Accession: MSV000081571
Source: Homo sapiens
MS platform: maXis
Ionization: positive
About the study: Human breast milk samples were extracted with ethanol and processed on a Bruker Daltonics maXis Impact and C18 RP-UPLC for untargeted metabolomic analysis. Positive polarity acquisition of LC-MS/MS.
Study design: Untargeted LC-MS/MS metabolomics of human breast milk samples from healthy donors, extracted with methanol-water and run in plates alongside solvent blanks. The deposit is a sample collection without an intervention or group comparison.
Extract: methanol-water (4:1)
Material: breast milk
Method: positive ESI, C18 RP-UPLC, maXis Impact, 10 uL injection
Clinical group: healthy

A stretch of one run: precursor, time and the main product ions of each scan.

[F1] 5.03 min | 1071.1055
mass/charge  I
110.0716  15
169.1343  13
183.1496  65
198.1232  19
211.1448  51
226.1185  100
260.1068  12
309.1550  17
323.1710  42
327.1659  23
339.2025  20
354.1763  25
436.2539  44
444.2346  13
452.2855  16
453.2441  24
470.2426  19
484.7874  13
507.2250  18
511.2856  28
583.8404  17
598.3017  26
624.3716  31
631.3758  16
640.3792  42
640.8809  31
697.3712  17
753.4387  20
862.4781  19
893.9870  12
946.5355  17
955.7894  12
984.3137  12
1016.0706  13
1059.6171  20
1060.6199  13

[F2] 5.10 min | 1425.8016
mass/charge  I
129.1012  12
183.1478  35
198.1270  21
211.1441  41
226.1183  100
227.1197  23
228.1380  11
260.1081  11
305.1610  12
309.1558  14
323.1725  36
327.1696  15
339.2063  11
342.1870  18
408.2611  14
422.2346  13
436.2564  88
437.2576  18
470.2435  16
484.7875  13
511.2880  27
533.3033  11
598.3007  29
599.3067  10
624.3662  36
625.3735  12
640.3824  21
662.4242  10
721.4223  12
834.5049  11
862.4723  18
893.9920  12
1059.6094  16
1060.6147  13
1190.1586  18
1190.4310  10

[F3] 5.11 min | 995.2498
mass/charge  I
136.0739  11
169.1344  13
183.1474  30
197.1248  9
198.1233  26
211.1442  38
217.1343  13
226.1182  100
226.1532  11
227.1171  8
233.1260  14
243.1447  9
245.1281  11
261.1216  9
282.1848  12
309.1550  11
322.1777  13
323.1701  11
324.2274  8
327.1666  8
339.2012  9
354.1788  16
436.2581  12
437.2517  8
453.2440  12
507.2209  8
511.2908  17
578.3067  9
598.3070  10
624.3689  17
640.3723  9
640.8847  17
697.3739  8
804.4304  8
862.4753  10
889.5239  12

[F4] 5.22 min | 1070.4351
mass/charge  I
110.0698  15
183.1483  35
197.1285  27
198.1289  18
205.1174  15
211.1425  46
226.1192  100
228.1351  17
242.1518  15
280.1663  17
323.1707  21
324.1737  16
327.1699  16
339.2005  33
354.1766  37
356.1911  15
408.2653  15
415.2490  14
426.2352  16
436.2589  19
484.7817  16
507.2173  16
511.2886  24
512.2798  16
552.3140  26
583.3093  14
598.3007  24
606.3629  17
618.3503  15
624.3694  15
640.8735  18
663.3970  16
697.3782  17
753.4328  19
893.9900  17
1060.6044  17

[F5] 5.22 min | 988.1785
mass/charge  I
183.1486  45
211.1429  36
217.1350  14
226.1184  100
227.1191  16
243.1397  17
245.1266  26
252.1083  13
257.1226  27
261.1264  13
323.1704  38
324.2293  12
325.1879  13
327.1720  22
339.2014  17
354.1746  28
388.1570  12
408.2631  14
436.2570  19
448.2342  15
456.2587  13
493.2788  15
552.3196  13
583.8338  21
598.2998  16
624.3677  22
640.3808  16
640.8859  18
697.3661  15
753.4382  29
777.4161  13
784.9431  17
821.9628  12
849.4847  14
922.4877  13
933.5255  12

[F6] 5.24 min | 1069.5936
mass/charge  I
129.1030  17
138.0527  13
183.1492  31
197.1263  19
198.1208  9
211.1436  42
226.1182  100
226.1545  18
227.1206  26
233.1304  11
268.1666  9
323.1664  11
325.1953  13
327.1674  15
339.2014  10
340.2067  10
354.1765  11
397.2314  11
408.2398  14
415.2444  11
426.2345  10
436.2541  17
453.2484  15
470.2338  12
507.2232  9
511.2854  17
533.3164  11
583.8372  9
598.3004  16
605.3401  10
640.8757  13
663.4269  11
697.3740  14
712.3926  11
863.4724  11
946.5319  10

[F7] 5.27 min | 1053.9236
mass/charge  I
86.0984  13
138.0557  13
155.1213  15
173.1282  16
183.1470  54
197.1309  36
198.1274  17
203.1219  20
211.1470  42
226.1195  100
226.1567  23
227.1216  15
252.1104  12
286.1377  15
322.1706  12
323.1688  22
325.1850  14
325.2350  13
340.1805  14
354.1785  27
359.2144  13
436.2519  20
453.2440  28
470.2433  23
493.2773  20
511.2845  28
550.3389  16
565.3135  18
578.2958  12
598.3029  15
624.3665  19
697.3696  19
812.4650  13
834.4864  12
862.4739  24
946.5237  14

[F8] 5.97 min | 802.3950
mass/charge  I
142.0837  8
152.0694  5
170.0772  6
172.1102  6
188.0932  5
220.0395  6
266.1550  5
276.0729  7
294.0724  6
321.0495  6
337.2737  100
338.2686  14
345.1292  8
373.9240  7
379.3844  9
395.0288  7
395.1006  6
416.9490  8
431.3567  6
538.2924  12
556.3018  60
557.2980  16
560.8088  6
568.9943  6
584.8401  6
586.3082  14
598.3591  6
601.0949  7
602.5125  5
604.3232  5
605.9080  6
610.9110  6
641.3387  7
643.2198  7
767.3800  7
784.3838  8

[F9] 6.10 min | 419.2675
mass/charge  I
211.1010  11
212.1003  1
229.1098  15
230.1144  3
231.1165  1
247.1214  48
248.1253  6
265.1316  100
266.1376  11
267.1307  2
283.1425  12
383.2418  2
401.2535  1
419.2653  3

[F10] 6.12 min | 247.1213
mass/charge  I
99.9355  9
112.9835  6
148.0822  10
149.0115  7
165.0070  8
168.9886  8
169.0167  6
172.9782  8
181.0548  7
185.0835  7
189.0462  6
196.0808  6
200.1173  6
211.1033  29
213.1307  6
217.0735  7
229.1174  32
235.0820  6
247.1206  100

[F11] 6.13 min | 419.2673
mass/charge  I
82.9790  1
96.0856  2
161.0099  2
211.0993  13
212.1124  2
217.0740  1
219.0127  1
219.0811  1
229.1111  20
229.2255  1
230.1117  1
231.1052  1
247.1214  68
247.2134  1
247.2927  1
251.0171  1
252.2484  1
254.0429  2
257.1447  1
265.1321  100
266.0994  1
266.1352  12
267.1396  3
268.1259  2
270.1341  1
271.7159  1
283.1416  12
292.1393  1
308.1537  1
323.8863  1
343.1574  1
358.2064  1
366.0173  1
396.9956  1
401.2573  3
419.2719  2

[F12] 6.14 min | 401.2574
mass/charge  I
109.0284  3
117.9626  4
131.0051  5
176.0368  4
186.9900  3
211.1027  15
219.0926  4
229.0552  3
229.1134  27
247.1228  49
247.2306  4
247.2849  3
248.1277  5
248.1643  3
249.1490  5
262.9973  3
265.0558  4
265.0904  3
265.1324  100
265.1896  3
266.1357  18
283.1031  4
291.1624  4
298.9679  3
309.1682  5
354.0522  3
354.1794  3
389.2563  3
397.9784  3
401.2576  3

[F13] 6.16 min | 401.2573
mass/charge  I
105.0396  8
110.9782  9
115.0500  7
133.9715  7
134.9214  5
153.9442  7
159.1110  5
179.0231  5
205.0359  4
209.0641  5
210.9643  5
211.1012  10
212.1056  5
220.9684  4
229.1092  7
245.1040  5
246.9835  4
247.1227  51
247.1730  7
248.0917  5
248.1281  7
249.1570  22
265.1311  100
265.1664  9
266.1307  13
291.9975  4
292.1962  4
305.0436  5
307.0136  4
309.1779  8
325.2012  4
328.1969  5
339.2262  4
341.2043  5
375.1101  5
401.2576  7

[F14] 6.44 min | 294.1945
mass/charge  I
81.0697  5
95.0876  5
98.9735  4
109.0994  5
112.0290  4
112.9902  7
131.0006  28
146.9962  3
149.0116  39
167.0209  35
168.0315  4
171.0102  3
183.1725  3
185.0335  3
193.0374  4
194.9446  3
197.0975  5
201.1848  4
217.0674  3
223.0508  22
229.0419  4
239.1306  27
240.1329  4
247.1203  5
253.1015  3
257.1440  29
258.1427  6
265.1904  3
275.1524  100
276.1609  11
277.1614  6
278.1481  4
280.1460  4
281.0696  3
285.1002  4

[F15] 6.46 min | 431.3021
mass/charge  I
95.0878  5
98.9762  8
103.0209  5
109.1024  7
112.0261  38
121.0303  6
125.0701  7
130.9994  18
137.0117  9
149.0133  40
150.0261  5
167.0208  31
194.1056  5
203.1137  16
204.1222  7
223.0507  96
224.0498  9
232.1731  4
239.1378  14
257.1403  18
257.2110  17
258.1452  10
258.2138  6
275.1523  100
276.1574  17
293.1628  32
294.1999  32
294.6913  10
311.1728  8
331.1003  5
331.1777  41
332.1835  16
349.1861  64
350.1966  9
363.1144  5
413.0474  5

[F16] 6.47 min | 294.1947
mass/charge  I
97.1020  6
112.0262  17
112.9901  7
116.9861  5
131.0012  35
136.9320  6
140.9268  5
149.0114  27
150.0183  5
151.0201  11
154.9430  5
161.0128  6
162.0466  5
162.9990  5
165.0081  11
167.0223  35
169.0263  5
176.9850  5
187.0421  9
192.9613  6
194.9285  6
203.0234  7
212.0732  6
223.0507  22
230.9940  5
239.1334  34
243.1269  5
247.1268  5
257.1453  23
257.2167  6
259.1193  5
259.2094  6
275.1523  100
275.3313  7
276.1542  20
292.1751  5

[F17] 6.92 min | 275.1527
mass/charge  I
84.9557  2
102.9692  2
133.0157  2
147.0024  1
150.1202  2
157.0535  1
164.9742  2
171.0305  2
171.0919  2
175.0249  2
193.0715  1
209.9523  1
212.1406  2
212.1568  2
226.1275  2
226.1616  2
239.1293  15
239.1786  2
240.1340  3
241.1499  1
255.1853  1
256.1175  1
257.1093  2
257.1455  30
258.1455  5
275.1526  100

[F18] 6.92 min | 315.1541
mass/charge  I
86.9522  3
93.0656  3
105.0675  3
108.9561  2
112.9728  2
116.9695  3
133.0184  7
143.0096  3
144.9924  3
149.0596  19
159.0128  2
174.9876  3
209.1496  3
213.9793  3
214.0792  3
216.0395  3
229.0561  7
232.2037  3
239.1325  16
252.0779  4
252.1842  3
253.0960  5
255.1048  6
257.1426  21
257.2407  2
258.1487  5
271.0944  7
273.1198  4
275.1542  100
276.1541  9
285.0776  4
291.1222  10
293.1632  44
294.1677  6
309.1339  4
311.1699  10

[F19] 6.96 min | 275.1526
mass/charge  I
84.9593  1
97.0602  1
100.9962  1
120.9816  1
137.0217  1
142.0529  1
146.9974  1
166.0092  1
167.0209  1
168.0388  1
173.0477  1
175.0954  1
183.0702  1
190.0157  1
197.0482  1
202.0166  1
221.1188  1
223.1529  2
226.1634  1
231.0101  1
231.1866  1
235.0391  1
239.1327  18
240.1349  3
241.1364  2
241.1671  1
250.1559  1
256.2038  1
257.1432  26
258.1447  5
264.2781  1
265.2393  1
273.1828  1
275.1530  100

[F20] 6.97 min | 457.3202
mass/charge  I
239.1302  12
257.1419  19
258.1475  3
275.1523  100
275.2661  1
276.1555  12
277.1816  4
278.1922  1
293.1643  35
294.1699  5
295.1683  1
311.1729  4

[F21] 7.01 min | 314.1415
mass/charge  I
105.0357  21
106.0368  4
107.0833  6
115.9635  4
116.9940  4
128.9643  4
139.0779  5
145.9979  4
146.9624  4
148.0977  4
149.0595  23
150.0621  7
174.9851  4
179.0580  7
179.1025  4
183.0762  6
193.0098  5
193.0836  4
203.0462  4
205.0646  8
223.0459  4
225.1122  4
239.1319  16
240.1371  4
257.1432  26
269.0832  9
271.0953  7
273.1128  5
275.1524  100
276.1547  7
276.3016  5
291.1299  10
293.1632  44
294.1669  4
309.1363  5
311.1724  10

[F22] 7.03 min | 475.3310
mass/charge  I
109.1001  3
145.0193  2
167.0188  3
197.0115  2
213.0083  2
239.1306  12
246.0448  2
255.0977  2
257.0028  2
257.1429  16
258.1417  2
274.1188  3
275.1525  100
276.1550  15
277.1627  3
281.1487  2
283.3105  2
291.1187  5
293.1635  52
294.1700  4
295.1510  2
303.1650  2
311.1791  3
316.1770  2
335.1970  2
339.2048  1
348.2176  2
413.0862  2
457.3294  3
473.1313  2
473.3355  2

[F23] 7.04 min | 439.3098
mass/charge  I
157.1028  2
178.9695  2
190.9603  2
191.0237  2
201.1823  4
202.9641  2
212.9935  3
217.1262  2
228.9763  2
230.1288  2
231.0094  2
239.1317  15
240.1429  3
246.0799  2
257.1410  22
258.1415  3
271.1030  2
275.1519  100
275.2421  2
276.1562  8
293.1640  50
294.1669  3
298.2539  4
298.2863  2
311.1754  6
312.1812  3
316.1771  3
319.2198  2
320.2308  2
353.1761  2
373.7995  2

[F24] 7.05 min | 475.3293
mass/charge  I
117.9293  2
209.9914  1
239.1318  16
252.0745  2
253.0926  2
257.1438  13
258.1434  6
261.0110  2
275.1516  100
275.3383  2
276.1549  9
277.1559  2
293.1647  47
294.1732  5
295.0854  1
295.1603  3
304.0637  2
311.1730  9
318.9908  2
331.1807  2
354.1747  2
369.0916  2
378.2663  1
401.1621  2
439.3200  2
473.3332  1
475.3347  3

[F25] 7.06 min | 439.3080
mass/charge  I
141.1063  3
149.9885  4
163.0227  4
211.0861  4
217.1073  5
225.0657  4
239.1322  25
253.9893  5
257.1415  22
275.1516  100
276.1583  25
277.1591  7
284.3014  4
285.8749  4
287.0783  3
287.8158  4
288.8718  4
293.1655  46
294.1676  16
305.1053  6
311.1737  6
313.7535  4
320.0380  5
358.1682  4
373.0918  4
411.8837  3
419.0314  5
437.1872  5

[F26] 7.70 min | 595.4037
mass/charge  I
284.1306  1
301.1496  3
301.1972  3
302.2143  1
313.8864  1
317.1781  73
318.1822  20
319.1647  1
321.1632  1
323.1949  3
335.1898  100
336.1938  17
337.2125  3
353.2062  2
359.2107  1

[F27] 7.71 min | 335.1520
mass/charge  I
91.0706  7
105.0367  6
105.0734  9
130.9995  17
132.9579  7
132.9796  13
140.9846  28
142.9791  16
149.0583  8
161.0193  10
163.0019  7
167.0003  8
168.9903  7
172.9930  14
174.9889  17
176.9858  7
185.0076  15
187.0043  9
189.0062  13
193.0537  9
201.0007  10
201.0262  8
207.0536  9
209.0857  7
211.0031  10
226.0430  7
229.0546  9
233.0235  7
279.0835  8
281.0976  10
284.1435  7
317.1777  100
318.1834  22
329.1292  17
331.1422  8
333.1491  7

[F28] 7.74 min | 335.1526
mass/charge  I
97.9659  10
114.9511  12
116.9821  11
124.9859  9
131.0027  14
131.9865  11
136.9922  10
140.9856  18
142.0087  13
146.9977  10
149.0560  13
150.0631  10
165.0060  16
166.9983  12
168.9870  16
174.9916  27
176.9836  19
177.0208  15
178.9968  9
182.9948  12
184.9858  13
185.0109  11
186.9823  9
189.0044  29
191.0081  20
201.0226  10
204.9812  10
226.0490  9
239.0395  10
255.0715  11
278.0944  9
280.1033  10
317.1799  100
318.2005  10
330.1208  10
332.1367  11

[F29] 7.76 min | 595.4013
mass/charge  I
161.0132  2
191.0424  3
193.0086  2
219.0300  2
222.0405  2
227.1728  2
237.1606  4
271.0174  2
278.0175  2
280.1347  2
283.1352  2
285.1756  2
293.0680  4
301.1930  4
317.1787  68
317.2329  2
318.1814  9
319.1909  3
320.1625  3
335.1888  100
336.1441  2
336.1956  12
337.2028  7
337.2877  2
339.2985  3
340.3562  2
344.1718  2
347.2133  2
351.2479  2
353.2038  2
377.2615  2
379.1555  2
413.2307  2
447.2664  3
493.1205  2
526.5212  4

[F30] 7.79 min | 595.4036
mass/charge  I
109.1125  3
165.0138  2
184.0689  4
231.9688  3
245.1063  2
261.0266  2
263.0535  2
273.1784  2
292.9800  3
309.1454  2
313.2727  4
314.9828  2
317.1775  65
318.1838  10
319.1750  2
320.1658  2
321.1488  3
333.1568  2
335.1895  100
335.2386  3
336.1931  20
337.1998  8
339.1679  3
352.1226  2
352.1826  3
357.2542  2
359.1664  2
377.1800  2
420.1661  2

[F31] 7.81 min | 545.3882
mass/charge  I
75.0262  5
131.0028  4
140.0700  3
149.0111  5
160.9901  4
177.0517  4
189.1565  5
200.0888  3
213.0450  4
233.0836  4
238.0225  4
273.0180  4
317.1779  59
317.2405  4
317.3005  4
318.1868  10
319.1864  4
335.1895  100
336.1928  11
337.1678  4
338.2085  3
353.2005  6
353.2750  3
355.2300  4
369.9239  4
391.2299  3
392.3580  5
437.1940  3
499.2057  4
530.3837  4

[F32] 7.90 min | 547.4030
mass/charge  I
165.0935  1
166.9794  1
182.0204  1
221.0809  1
235.0616  2
240.0152  2
253.1434  1
293.1781  24
294.1829  6
295.1685  1
296.2157  2
311.1908  100
312.1959  19
313.1852  2
314.1824  1
326.2301  2
329.1994  79
330.2035  12
331.2043  3
331.2362  3
333.1875  2
342.2974  2
347.2083  1
348.2199  2
352.2120  2
443.0081  1
481.2669  1
496.8754  2
506.3177  1
528.4952  1
529.3863  2
545.3618  3

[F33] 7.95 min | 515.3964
mass/charge  I
95.0853  7
100.9940  4
109.1035  4
112.0278  14
131.0021  39
134.9962  4
149.0138  27
167.0228  29
167.0533  5
223.0479  61
224.0508  8
225.0498  4
231.1428  68
231.2554  4
232.1393  6
239.2371  6
240.1488  9
259.0071  5
295.1943  34
313.2042  37
313.2747  13
314.2080  5
322.7403  4
331.2157  100
332.2180  18
349.2339  13
350.2578  82
350.7581  23
351.7556  5
352.2538  6
359.2635  8
369.2318  6
387.2409  35
388.2440  18
405.2559  25
406.2654  10

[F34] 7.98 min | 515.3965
mass/charge  I
95.0831  6
96.0886  6
112.0329  8
121.0336  7
131.0047  19
142.9387  6
149.0131  34
167.0224  26
196.9764  6
203.2126  8
223.0506  91
224.0487  6
231.1420  62
267.0151  6
294.1810  5
295.1924  25
296.1971  15
313.2102  28
313.2731  11
314.2087  15
331.2128  100
332.2132  11
349.7447  8
350.2607  44
350.7622  20
351.7639  7
351.9330  8
367.2315  8
370.2314  7
387.2423  51
388.2433  15
388.2827  7
405.2595  29
406.2560  6
406.2764  7
407.2735  6

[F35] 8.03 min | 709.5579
mass/charge  I
95.0899  1
112.0274  2
184.0727  16
184.0986  2
189.0078  1
211.0988  2
224.0466  2
232.1475  1
239.2372  1
265.2852  1
281.0002  1
319.0235  1
343.1949  2
349.2124  2
350.2299  2
353.2654  100
354.2685  18
355.2728  4
361.2105  7
363.2656  1
365.1092  2
365.1416  2
372.7733  2
376.2863  2
376.6810  1
377.2596  2
379.2805  64
380.2838  12
381.2852  4
381.3197  2
382.1565  2
411.3449  2
533.3452  1
598.4253  1
609.0825  2
706.5810  1

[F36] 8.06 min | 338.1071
mass/charge  I
116.9862  22
130.9987  21
134.9940  19
140.9840  39
142.9772  23
142.9983  36
149.0101  29
153.9940  27
154.9978  25
156.9799  24
157.0158  50
159.0093  31
162.9785  15
163.0103  20
165.0203  35
167.0046  35
168.9772  19
170.9938  49
171.0341  22
174.9892  70
177.0217  17
182.9989  17
183.0313  35
185.0102  77
186.9900  25
189.0066  100
191.0365  30
199.0026  25
199.0256  22
203.0201  24
205.0150  19
211.0323  18
226.0489  22
227.0529  17
243.0606  17
319.1957  67

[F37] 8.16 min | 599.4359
mass/charge  I
149.0130  1
239.1084  1
243.0494  1
253.9330  1
300.9978  1
304.2141  1
315.9742  1
319.1953  28
320.1956  6
335.1830  2
337.2059  100
338.2086  26
339.2115  3
340.2119  2
355.2120  21
356.2224  5
357.2271  1
373.1474  1
451.7452  1

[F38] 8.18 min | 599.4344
mass/charge  I
113.0671  1
136.1224  1
170.9914  1
203.0614  2
215.0941  1
225.0421  2
262.1241  1
264.0513  1
319.1949  28
320.1965  4
321.2335  3
322.2335  2
333.1359  1
337.2050  100
338.2099  21
339.2234  2
355.2170  15
356.2156  3
389.1527  1
552.2257  1
597.3383  1

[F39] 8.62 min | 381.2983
mass/charge  I
130.9993  33
132.9957  17
134.9937  15
140.9856  21
143.0002  22
149.0127  17
151.0056  14
153.0198  19
157.0172  15
159.0081  18
163.0056  13
167.0376  14
169.0360  14
170.9942  41
171.0306  16
172.9903  13
174.9914  68
176.9866  16
179.0358  19
181.0494  23
183.0476  14
185.0115  63
185.0488  17
187.0072  19
189.0061  100
191.0013  31
195.0700  35
199.0274  37
203.0213  60
205.0202  16
209.0753  13
213.0221  15
217.0324  13
236.1105  12
339.2149  17
381.2975  24

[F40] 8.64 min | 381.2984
mass/charge  I
112.9935  8
130.9795  9
131.0000  17
132.9788  8
139.0058  8
140.9918  21
145.0132  10
149.0093  27
153.0216  11
155.0110  11
156.9829  14
157.0156  20
161.0109  23
163.0078  8
163.0277  8
167.0345  9
170.9921  26
171.0302  9
172.9939  10
174.9894  57
176.9869  11
181.0537  16
183.0329  10
185.0103  55
185.0468  18
186.9863  8
187.0083  20
189.0056  100
190.0083  8
191.0051  22
191.0319  8
195.0674  14
199.0295  23
203.0180  26
205.0206  16
241.0518  9
